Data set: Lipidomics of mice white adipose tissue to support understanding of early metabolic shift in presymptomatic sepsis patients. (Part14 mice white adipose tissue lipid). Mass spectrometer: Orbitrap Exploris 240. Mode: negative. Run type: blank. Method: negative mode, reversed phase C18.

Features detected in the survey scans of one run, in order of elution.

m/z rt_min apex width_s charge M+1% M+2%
291.200 6.79 2.6e4 49 - - -
641.776 6.79 2.5e4 5 - - -
259.897 6.79 2.4e4 11 - - -
312.738 6.79 2.4e4 9 - - -
596.121 6.79 2.3e4 8 - - -
212.929 6.80 2.6e4 22 - - -
517.834 6.80 2.5e4 17 - - -
214.783 6.80 2.5e4 5 - - -
233.930 6.81 3.2e4 32 - - -
576.175 6.81 2.8e4 17 - - -
514.834 6.83 2.8e4 5 - - -
812.033 6.83 2.7e4 9 - - -
774.808 6.83 2.5e4 20 - - -
445.109 6.83 2.4e4 11 - - -
508.122 6.85 2.8e4 12 - - -
1026.254 6.85 2.6e4 11 - - -
381.859 6.85 2.5e4 17 - - -
253.773 6.86 2.5e4 32 - - -
635.759 6.86 2.5e4 7 - - -
616.839 6.86 2.4e4 13 - - -
257.768 6.86 2.4e4 7 - - -
210.884 6.87 2.6e4 24 - - -
479.799 6.87 2.3e4 4 - - -
309.895 6.88 2.9e4 11 - - -
447.923 6.88 2.4e4 11 - - -
447.972 6.89 2.6e4 10 - - -
238.932 6.89 2.4e4 11 - - -
246.965 6.89 2.3e4 10 - - -
755.760 6.90 3.1e4 20 - - -
221.850 6.90 2.7e4 64 - - -
523.988 6.90 2.6e4 6 - - -
241.883 6.91 3.3e4 19 - - -
734.018 6.91 3.0e4 31 - - -
385.893 6.91 2.6e4 7 - - -
280.825 6.92 2.3e4 11 - - -
203.060 6.94 3.1e4 4 - - -
247.840 6.94 2.7e4 36 - - -
503.066 6.94 2.5e4 15 - - -
213.870 6.95 3.5e4 8 - - -
980.582 6.95 3.4e4 9 - - -
211.949 6.95 2.6e4 14 - - -
460.875 6.95 2.4e4 24 - - -
443.831 6.96 2.8e4 32 - - -
912.596 6.97 5.2e4 7 - - -
781.631 6.97 3.9e4 9 - - -
298.156 6.97 3.4e4 11 - - -
772.608 6.97 3.4e4 8 - - -
644.788 6.97 3.1e4 44 - - -
918.611 6.97 3.0e4 7 - - -
569.846 6.97 2.7e4 6 - - -
462.818 6.97 2.6e4 7 - - -
712.838 6.97 2.4e4 5 - - -
563.832 6.97 2.3e4 4 - - -
495.108 6.98 3.2e4 15 - - -
809.038 6.98 2.8e4 7 - - -
576.802 6.99 4.6e4 32 - - -
506.132 6.99 3.1e4 49 - - -
293.884 7.00 3.0e4 77 - - -
670.028 7.00 3.0e4 49 - - -
280.905 7.00 2.7e4 29 - - -
278.828 7.01 3.0e4 55 - - -
736.016 7.01 2.4e4 11 - - -
880.216 7.01 2.3e4 5 - - -
544.184 7.01 2.3e4 12 - - -
500.141 7.02 2.8e4 7 - - -
251.787 7.03 2.4e4 9 - - -
479.800 7.04 2.9e4 8 - - -
550.799 7.06 5.8e4 28 - - -
381.859 7.06 2.4e4 5 - - -
454.134 7.07 2.6e4 38 - - -
635.759 7.07 2.5e4 11 - - -
581.140 7.07 2.5e4 9 - - -
314.736 7.07 2.4e4 9 - - -
725.123 7.07 2.4e4 8 - - -
223.848 7.08 2.9e4 7 - - -
243.947 7.08 2.7e4 14 - - -
201.822 7.08 2.6e4 12 - - -
281.854 7.08 2.4e4 36 - - -
511.962 7.09 3.1e4 38 - - -
491.830 7.09 2.6e4 22 - - -
445.085 7.10 2.7e4 26 - - -
247.983 7.10 2.3e4 11 - - -
448.100 7.11 2.9e4 28 - - -
514.833 7.11 2.9e4 18 - - -
609.826 7.11 2.4e4 3 - - -
1025.252 7.12 3.1e4 9 - - -
898.088 7.13 4.2e4 8 - - -
541.839 7.13 3.4e4 94 - - -
299.919 7.13 3.0e4 14 - - -
417.077 7.13 2.7e4 16 - - -
900.085 7.15 2.9e4 5 - - -
569.846 7.15 2.6e4 11 - - -
888.059 7.15 2.4e4 3 - - -
868.041 7.17 5.4e4 7 - - -
686.773 7.17 3.1e4 40 - - -
362.941 7.17 3.1e4 61 - - -
896.089 7.18 3.6e4 9 1 75 -
460.875 7.18 2.4e4 14 - - -
774.808 7.19 3.0e4 34 - - -
229.881 7.19 2.9e4 9 - - -
443.831 7.19 2.6e4 20 - - -
306.859 7.19 2.5e4 21 - - -
314.736 7.19 2.5e4 14 - - -
819.067 7.19 2.5e4 12 - - -
712.838 7.19 2.4e4 13 - - -
551.799 7.20 4.0e4 11 - - -
866.043 7.20 3.7e4 7 - - -
291.884 7.20 3.6e4 53 - - -
867.044 7.20 3.4e4 5 - - -
342.825 7.20 3.4e4 14 - - -
261.775 7.20 2.9e4 3 - - -
251.787 7.20 2.9e4 14 - - -
262.857 7.20 2.7e4 27 - - -
693.791 7.20 2.6e4 5 - - -
436.816 7.20 2.4e4 16 - - -
381.858 7.20 2.3e4 9 - - -
312.739 7.21 2.3e4 17 - - -
304.940 7.22 3.1e4 10 - - -
755.762 7.22 2.9e4 12 - - -
405.864 7.22 2.5e4 10 - - -
657.158 7.22 2.4e4 3 - - -
954.232 7.25 2.3e4 15 - - -
660.825 7.26 3.8e4 32 - - -
384.875 7.26 3.4e4 61 - - -
274.960 7.26 2.8e4 14 - - -
651.104 7.26 2.5e4 26 - - -
560.886 7.26 2.4e4 8 - - -
316.948 7.27 3.2e4 28 - - -
230.766 7.29 5.5e4 27 - - -
450.845 7.31 2.7e4 12 - - -
621.788 7.31 2.7e4 9 - - -
298.156 7.31 2.4e4 17 - - -
234.912 7.32 2.8e4 61 - - -
732.177 7.33 3.6e4 22 - - -
1025.251 7.33 2.7e4 6 - - -
223.848 7.34 2.7e4 31 - - -
513.959 7.35 2.4e4 8 - - -
447.972 7.36 2.5e4 12 - - -
544.184 7.36 2.4e4 7 - - -
281.854 7.37 2.4e4 5 - - -
808.037 7.38 3.0e4 19 - - -
566.774 7.38 2.6e4 15 - - -
259.897 7.38 2.5e4 5 - - -
587.836 7.38 2.4e4 7 - - -
462.879 7.40 2.4e4 20 - - -
208.936 7.41 2.7e4 42 - - -
479.801 7.41 2.4e4 8 - - -
880.214 7.42 3.5e4 36 - - -
492.831 7.42 2.4e4 32 - - -
381.859 7.42 2.3e4 41 - - -
274.960 7.43 3.1e4 15 - - -
331.979 7.43 2.9e4 28 - - -
582.881 7.43 2.4e4 8 - - -
258.916 7.44 2.5e4 15 - - -
657.157 7.44 2.5e4 5 - - -
696.795 7.44 2.4e4 13 - - -
544.840 7.44 2.3e4 11 - - -
303.913 7.44 2.3e4 9 - - -
488.829 7.46 5.0e4 5 - - -
232.859 7.46 2.3e4 9 - - -
810.035 7.47 3.0e4 15 - - -
236.759 7.47 2.8e4 27 - - -
280.825 7.47 2.6e4 46 - - -
564.829 7.48 2.8e4 25 - - -
247.840 7.48 2.7e4 45 - - -
1025.254 7.49 3.2e4 6 - - -
460.875 7.49 2.4e4 9 - - -
748.743 7.51 3.6e4 5 - - -
506.133 7.51 2.4e4 19 - - -
248.850 7.51 2.4e4 3 - - -
598.007 7.52 2.4e4 24 - - -
903.136 7.53 3.8e4 12 - - -
436.877 7.53 2.8e4 17 - - -
884.053 7.53 2.5e4 4 - - -
503.066 7.53 2.4e4 24 - - -
250.981 7.54 3.3e4 77 - - -
367.907 7.54 2.4e4 13 - - -
306.859 7.55 3.0e4 4 - - -
513.959 7.55 2.7e4 5 - - -
519.850 7.55 2.6e4 17 - - -
436.816 7.55 2.5e4 18 - - -
904.135 7.56 2.9e4 6 - - -
227.931 7.56 2.5e4 8 - - -
903.999 7.57 3.2e4 10 1 77 -
508.816 7.57 2.9e4 26 - - -
603.810 7.57 2.5e4 22 - - -
517.833 7.58 2.9e4 9 - - -
280.905 7.58 2.5e4 10 - - -
304.925 7.59 2.6e4 8 - - -
609.827 7.59 2.6e4 8 - - -
229.881 7.59 2.6e4 22 - - -
299.919 7.59 2.5e4 7 - - -
650.801 7.61 2.4e4 7 - - -
573.789 7.62 3.7e4 87 - - -
680.757 7.62 2.7e4 18 - - -
306.919 7.62 2.6e4 54 - - -
806.196 7.62 2.4e4 21 - - -
693.791 7.62 2.3e4 17 - - -
257.768 7.63 2.7e4 42 - - -
233.931 7.63 2.5e4 28 - - -
619.224 7.63 2.3e4 11 - - -
635.760 7.64 2.8e4 36 - - -
308.935 7.64 2.6e4 11 - - -
748.742 7.64 2.5e4 3 - - -
634.761 7.66 3.1e4 47 - - -
254.924 7.66 2.4e4 15 - - -
670.028 7.67 2.8e4 15 - - -
582.880 7.67 2.6e4 11 - - -
712.773 7.67 2.5e4 6 - - -
273.881 7.69 2.7e4 18 - - -
223.848 7.69 2.5e4 8 - - -
319.889 7.70 3.3e4 86 - - -
566.774 7.70 2.6e4 17 - - -
916.025 7.71 4.2e4 15 - - -
491.830 7.71 3.4e4 18 - - -
309.174 7.71 2.8e4 50 - - -
641.776 7.71 2.4e4 6 - - -
768.791 7.73 3.7e4 53 - - -
241.758 7.73 2.5e4 9 - - -
651.104 7.75 3.0e4 21 - - -
328.880 7.75 3.0e4 16 - - -
254.916 7.75 2.5e4 8 - - -
755.761 7.75 2.5e4 11 - - -
569.846 7.75 2.5e4 21 - - -
523.988 7.77 2.5e4 9 - - -
514.833 7.78 2.5e4 13 - - -
247.983 7.78 2.3e4 20 - - -
212.929 7.80 2.6e4 22 - - -
238.931 7.80 2.3e4 5 - - -
457.879 7.83 3.6e4 36 - - -
736.016 7.83 2.7e4 48 - - -
511.962 7.83 2.4e4 13 - - -
564.830 7.84 3.5e4 14 - - -
411.881 7.84 2.8e4 5 - - -
603.810 7.84 2.7e4 17 - - -
503.066 7.84 2.4e4 5 - - -
631.817 7.85 2.8e4 78 - - -
508.817 7.85 2.6e4 11 - - -
417.077 7.85 2.6e4 9 - - -
256.940 7.85 2.4e4 12 - - -
644.788 7.86 3.2e4 38 - - -
680.757 7.87 3.6e4 14 - - -
696.794 7.87 2.5e4 16 - - -
343.895 7.87 2.4e4 5 - - -
573.789 7.88 3.3e4 13 - - -
436.877 7.88 2.7e4 7 - - -
436.816 7.88 2.7e4 14 - - -
355.855 7.88 2.5e4 11 - - -
819.067 7.89 2.9e4 5 - - -
393.171 7.89 2.6e4 31 - - -
492.831 7.90 3.0e4 27 - - -
774.808 7.91 3.5e4 20 - - -
589.833 7.91 3.1e4 15 - - -
329.085 7.91 2.5e4 6 - - -
732.177 7.91 2.3e4 7 - - -
670.028 7.92 2.4e4 15 - - -
712.774 7.92 2.4e4 14 - - -
628.806 7.93 3.6e4 82 - - -
262.857 7.93 2.4e4 11 - - -
517.834 7.93 2.4e4 20 - - -
420.068 7.95 3.1e4 45 - - -
657.158 7.95 2.7e4 16 - - -
686.773 7.96 2.5e4 28 - - -
635.759 7.97 3.2e4 14 - - -
609.826 7.97 2.6e4 14 - - -
565.281 7.98 2.6e4 17 - - -
223.848 7.98 2.5e4 11 - - -
204.957 8.00 2.7e4 22 - - -
1068.067 8.01 4.9e4 10 1 68 80
1066.069 8.01 4.2e4 6 1 85 -
716.778 8.01 2.4e4 5 - - -
1045.119 8.02 5.1e4 9 - - -
1051.151 8.02 4.8e4 9 - - -
316.887 8.04 5.5e4 18 - - -
272.959 8.04 3.5e4 12 - - -
1052.149 8.06 4.1e4 10 - - -
411.881 8.06 2.9e4 24 - - -
274.960 8.07 4.0e4 14 - - -
331.979 8.07 3.2e4 7 - - -
581.140 8.07 2.8e4 18 - - -
569.845 8.07 2.8e4 9 - - -
229.881 8.07 2.5e4 22 - - -
234.912 8.07 2.3e4 8 - - -
1050.151 8.08 5.0e4 12 - - -
279.857 8.08 4.6e4 26 - - -
359.871 8.08 3.8e4 14 - - -
513.169 8.08 3.4e4 24 - - -
850.568 8.08 3.2e4 9 - - -
912.585 8.08 3.0e4 5 - - -
450.845 8.08 2.9e4 8 - - -
248.850 8.08 2.4e4 19 - - -
309.895 8.09 3.9e4 16 - - -
233.930 8.09 3.3e4 11 - - -
933.521 8.09 2.8e4 5 - - -
469.780 8.09 2.4e4 4 - - -
867.598 8.10 5.3e4 9 - - -
988.531 8.10 4.8e4 8 - - -
745.137 8.10 4.6e4 30 - - -
273.918 8.10 4.4e4 32 - - -
917.540 8.10 4.2e4 8 - - -
208.977 8.10 4.1e4 11 - - -
634.760 8.10 3.2e4 5 - - -
281.950 8.10 3.1e4 25 - - -
227.925 8.10 3.0e4 11 - - -
806.195 8.10 3.0e4 22 - - -
576.174 8.10 3.0e4 22 - - -
672.026 8.10 2.6e4 12 - - -
262.892 8.10 2.6e4 21 - - -
259.897 8.10 2.5e4 9 - - -
367.907 8.10 2.5e4 20 - - -
458.129 8.10 2.5e4 9 - - -
523.988 8.10 2.4e4 24 - - -
1057.520 8.11 5.5e4 9 1 60 -
1002.578 8.11 4.9e4 11 - - -
293.884 8.11 4.6e4 3 - - -
233.915 8.11 4.5e4 9 - - -
293.179 8.11 4.0e4 18 - - -
856.565 8.11 3.7e4 5 - - -
454.134 8.11 3.5e4 13 - - -
250.981 8.11 3.4e4 47 - - -
227.931 8.11 3.3e4 7 - - -
224.827 8.11 3.1e4 7 - - -
463.114 8.11 3.0e4 4 - - -
734.018 8.11 2.7e4 27 - - -
314.736 8.11 2.6e4 26 - - -
544.183 8.11 2.5e4 3 - - -
299.919 8.11 2.4e4 11 - - -
424.818 8.11 2.4e4 6 - - -
256.939 8.11 2.3e4 9 - - -
203.889 8.11 2.3e4 3 - - -
514.164 8.12 5.6e4 18 - - -
223.899 8.12 5.2e4 6 - - -
522.195 8.12 4.7e4 14 - - -
1125.507 8.12 4.5e4 9 1 66 -
881.565 8.12 4.1e4 7 1 89 -
603.809 8.12 3.6e4 15 - - -
923.551 8.12 3.5e4 8 - - -
680.755 8.12 3.4e4 14 - - -
1131.524 8.12 3.0e4 8 - - -
532.020 8.12 2.8e4 5 - - -
275.879 8.12 2.8e4 22 - - -
744.047 8.12 2.7e4 4 - - -
362.940 8.12 2.6e4 6 - - -
342.007 8.12 2.6e4 11 - - -
490.112 8.12 2.4e4 13 - - -
1056.517 8.13 5.0e4 9 - - -
265.887 8.13 4.4e4 13 - - -
505.137 8.13 4.2e4 18 - - -
277.821 8.13 4.1e4 11 - - -
911.584 8.13 3.8e4 7 - - -
1001.565 8.13 3.7e4 6 - - -
295.043 8.13 3.7e4 33 - - -
670.028 8.13 3.4e4 14 - - -
356.910 8.13 2.9e4 14 - - -
305.900 8.13 2.5e4 26 - - -
1063.536 8.14 5.5e4 9 1 58 -
275.906 8.14 4.3e4 32 - - -
1118.488 8.14 3.0e4 8 - - -
447.972 8.14 2.8e4 24 - - -
466.161 8.14 2.7e4 11 - - -
855.562 8.15 5.4e4 12 - - -
381.858 8.15 3.1e4 19 - - -
445.085 8.15 2.6e4 23 - - -
949.551 8.15 2.5e4 7 - - -
318.937 8.16 5.7e4 16 - - -
606.195 8.16 5.4e4 26 - - -
577.085 8.16 4.2e4 9 - - -
210.884 8.16 2.9e4 20 - - -
238.858 8.16 2.5e4 45 - - -
693.790 8.18 2.6e4 28 - - -
254.924 8.18 2.5e4 9 - - -
651.104 8.19 2.9e4 33 - - -
880.213 8.19 2.7e4 5 - - -
443.831 8.20 2.6e4 36 - - -
400.784 8.20 2.5e4 4 - - -
508.122 8.20 2.4e4 9 - - -
500.141 8.22 3.0e4 12 - - -
722.794 8.22 2.8e4 9 - - -
448.099 8.22 2.7e4 10 - - -
544.184 8.22 2.5e4 10 - - -
463.114 8.24 2.6e4 25 - - -
569.846 8.25 2.8e4 4 - - -
609.826 8.25 2.5e4 15 - - -
706.758 8.25 2.5e4 5 - - -
503.066 8.29 2.7e4 24 - - -
491.830 8.29 2.6e4 12 - - -
636.279 8.30 2.7e4 5 - - -
328.880 8.30 2.4e4 10 - - -
755.760 8.32 2.6e4 26 - - -
306.859 8.33 2.5e4 19 - - -
644.787 8.34 3.1e4 27 - - -
521.846 8.34 2.3e4 8 - - -
230.766 8.36 4.5e4 49 - - -
255.770 8.36 3.8e4 14 - - -
836.777 8.39 2.4e4 7 - - -
238.871 8.40 2.4e4 10 - - -
223.848 8.41 2.5e4 28 - - -
491.830 8.42 2.7e4 32 - - -
361.889 8.44 2.5e4 26 - - -
517.833 8.44 2.4e4 31 - - -
